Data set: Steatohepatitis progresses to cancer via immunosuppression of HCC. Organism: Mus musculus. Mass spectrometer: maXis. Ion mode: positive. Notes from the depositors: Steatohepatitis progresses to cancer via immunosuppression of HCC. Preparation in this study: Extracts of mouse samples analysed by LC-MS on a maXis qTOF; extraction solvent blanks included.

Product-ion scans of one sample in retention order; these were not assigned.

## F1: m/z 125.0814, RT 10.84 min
83.059:11 84.045:16 110.020:19 118.974:10 125.079:100

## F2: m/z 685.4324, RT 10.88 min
132.106:7 172.115:6 187.144:5 248.027:4 279.246:4 284.145:4 348.299:4 380.813:4 462.342:4 515.379:7 589.488:4 611.673:4 618.010:5 641.184:7 665.456:5 682.263:5 682.402:4 682.469:9 682.533:6 683.431:4 683.521:6 685.436:100

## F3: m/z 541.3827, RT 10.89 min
97.062:5 105.071:6 109.102:5 241.192:5 261.153:7 290.187:5 307.258:6 318.215:5 331.255:6 345.288:6 348.194:6 393.988:5 503.403:8 504.405:5 520.416:8 521.435:6 522.384:5 525.403:5 538.284:5 538.354:6 539.374:58 541.387:100

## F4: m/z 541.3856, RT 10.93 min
81.070:3 131.088:3 163.079:3 167.113:4 175.080:3 182.207:3 187.107:3 191.108:5 246.157:4 279.231:4 290.188:3 318.215:5 341.334:3 405.731:3 496.506:3 503.404:4 521.281:3 521.421:3 523.388:3 538.436:4 539.369:46 541.385:100

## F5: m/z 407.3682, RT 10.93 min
81.069:9 137.084:9 147.120:18 149.136:22 161.130:12 162.143:9 163.147:10 175.146:24 177.163:15 178.172:12 201.166:10 203.190:8 205.198:8 208.221:8 215.189:9 241.055:11 287.112:8 297.258:12 325.302:11 327.307:12 338.308:9 407.371:100

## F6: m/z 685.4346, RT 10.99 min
109.078:4 133.105:5 150.128:4 169.080:9 183.048:4 217.122:7 319.230:4 346.154:4 355.264:4 373.266:4 388.284:5 405.371:4 469.298:4 665.460:6 667.363:4 682.461:5 682.503:5 683.424:5 683.485:8 683.545:5 683.586:5 685.435:100

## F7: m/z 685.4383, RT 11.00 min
132.106:4 140.061:4 175.129:4 197.085:6 213.123:4 279.233:6 284.142:4 355.253:4 373.267:5 429.381:4 438.280:4 574.481:5 585.490:7 603.494:6 649.494:4 682.390:4 682.428:5 682.500:8 683.427:6 683.475:12 683.530:4 685.441:100

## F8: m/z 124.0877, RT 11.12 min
107.062:3 124.088:100

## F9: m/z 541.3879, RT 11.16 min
131.053:1 148.091:2 163.074:2 191.110:3 192.075:1 205.167:2 251.203:2 261.150:2 262.155:4 279.237:1 307.259:2 318.215:2 405.305:1 419.355:2 503.407:2 518.436:2 522.504:2 528.204:1 538.384:2 538.411:2 539.381:12 541.388:100

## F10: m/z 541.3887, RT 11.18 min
163.075:1 166.986:2 191.106:4 203.142:2 233.117:2 261.228:2 262.158:2 290.187:4 291.193:3 300.324:1 304.176:1 371.804:2 373.303:2 373.802:2 374.291:1 493.316:1 522.439:2 525.400:2 539.318:3 539.378:9 539.477:2 541.389:100

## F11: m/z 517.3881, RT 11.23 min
279.236:4 405.298:4 499.378:6 501.393:5 502.400:4 514.354:7 515.370:82 517.385:100

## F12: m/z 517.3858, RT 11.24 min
119.086:5 133.103:4 405.307:4 501.387:5 514.357:12 514.462:5 515.370:95 517.389:100

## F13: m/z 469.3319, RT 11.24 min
103.955:4 119.084:5 125.062:4 127.060:4 143.952:5 181.082:4 193.127:4 203.143:4 219.133:7 257.154:4 271.188:5 284.159:4 301.295:4 307.272:5 414.435:5 466.316:6 466.376:11 467.274:4 467.309:5 467.355:6 467.386:10 469.330:100

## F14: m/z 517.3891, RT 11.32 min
183.135:4 389.346:5 439.367:4 455.352:4 501.403:6 514.355:12 515.370:100 517.391:76

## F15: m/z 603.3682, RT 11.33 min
116.080:4 119.108:3 133.100:3 264.127:4 277.224:5 333.221:3 415.359:3 489.819:3 544.354:3 548.423:3 557.452:4 585.499:4 586.407:3 587.475:3 599.477:4 600.405:12 600.465:23 601.329:6 601.410:17 601.450:17 601.473:19 603.369:100

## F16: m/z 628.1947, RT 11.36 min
167.056:14 223.065:44 224.071:10 225.045:50 281.053:12 285.010:20 297.084:20 299.066:30 300.060:14 301.065:9 355.070:82 356.072:27 357.069:15 359.030:23 371.102:100 372.104:18 373.095:14 429.098:12 445.119:28 446.122:9 625.421:15 625.487:14

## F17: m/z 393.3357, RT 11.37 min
111.114:6 121.102:8 137.096:6 137.133:8 138.090:9 215.016:6 282.110:7 284.243:6 332.313:8 340.324:8 344.121:5 344.887:9 348.224:6 355.278:11 376.198:4 391.228:10 391.316:7 393.333:100

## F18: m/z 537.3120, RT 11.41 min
99.080:4 151.113:6 161.136:6 175.110:8 258.155:4 263.159:8 281.292:4 282.278:9 284.284:4 299.195:5 318.222:4 325.264:6 389.346:6 441.380:5 519.408:6 519.937:5 521.507:5 522.513:4 534.371:14 535.371:15 535.396:15 537.313:100

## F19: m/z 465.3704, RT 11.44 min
121.066:4 131.089:4 157.083:4 189.131:4 202.113:4 203.118:4 253.246:4 279.939:6 294.184:4 345.263:4 395.240:4 396.209:4 403.373:4 422.409:4 447.361:6 447.404:4 447.543:4 462.864:4 463.265:4 463.317:15 463.370:6 465.373:100

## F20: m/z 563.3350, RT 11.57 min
95.084:5 159.112:5 165.169:5 173.139:4 249.217:3 251.200:3 264.264:5 265.216:4 279.237:3 281.198:3 284.770:3 433.336:4 529.424:3 543.476:8 545.474:4 548.532:5 560.394:12 560.475:14 561.345:3 561.412:23 561.487:22 563.338:100

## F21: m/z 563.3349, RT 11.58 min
109.108:3 113.061:2 119.081:3 123.121:2 135.118:2 150.139:2 161.137:4 219.184:3 257.157:2 295.108:2 422.374:2 427.678:2 449.354:3 496.321:2 531.440:3 543.481:3 560.403:11 560.478:8 561.353:3 561.413:13 561.491:13 563.336:100

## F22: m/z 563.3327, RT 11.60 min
95.084:2 111.105:2 179.146:2 192.188:2 207.181:2 209.161:4 371.301:2 384.242:2 392.364:3 403.260:2 435.358:2 465.413:2 469.395:3 511.435:2 531.439:3 543.478:6 544.472:5 560.403:10 560.481:10 561.413:13 561.490:29 563.334:100

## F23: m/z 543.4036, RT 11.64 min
148.964:2 197.080:4 219.138:3 232.769:3 234.090:5 235.095:3 262.155:4 301.294:3 303.233:3 318.217:3 381.223:3 440.405:3 467.285:2 488.473:3 508.413:3 527.399:4 529.431:4 540.356:3 540.388:4 541.303:6 541.376:38 543.403:100

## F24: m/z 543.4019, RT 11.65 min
101.071:3 179.114:4 195.068:3 201.086:3 202.094:3 219.112:2 234.088:2 270.994:2 275.171:4 289.180:3 405.361:2 412.865:2 523.433:4 539.338:2 540.292:3 540.372:3 540.407:3 541.233:2 541.301:4 541.386:35 541.493:3 543.400:100

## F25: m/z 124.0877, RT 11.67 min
123.053:3 123.091:11 123.961:3 124.040:54 124.087:100

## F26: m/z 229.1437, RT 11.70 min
145.092:9 147.081:10 168.081:13 171.083:5 229.143:100

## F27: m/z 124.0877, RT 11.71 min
83.058:3 124.088:100

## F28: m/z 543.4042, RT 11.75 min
133.084:3 135.081:4 135.841:3 179.139:4 191.105:12 198.949:3 211.195:3 227.209:4 235.064:5 235.089:7 247.132:4 259.199:3 262.163:5 290.189:6 303.225:3 317.211:3 458.384:3 523.516:4 526.501:4 527.422:4 541.389:51 543.401:100

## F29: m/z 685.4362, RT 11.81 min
126.021:8 137.050:8 184.075:10 225.043:6 233.171:5 233.192:5 315.220:5 355.266:6 528.442:6 598.515:6 643.296:26 644.298:9 665.420:5 666.458:8 668.530:6 682.463:6 682.522:7 683.413:6 683.461:13 683.536:18 683.796:5 685.435:100

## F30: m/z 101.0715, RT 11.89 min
83.048:10 89.003:16 101.069:100
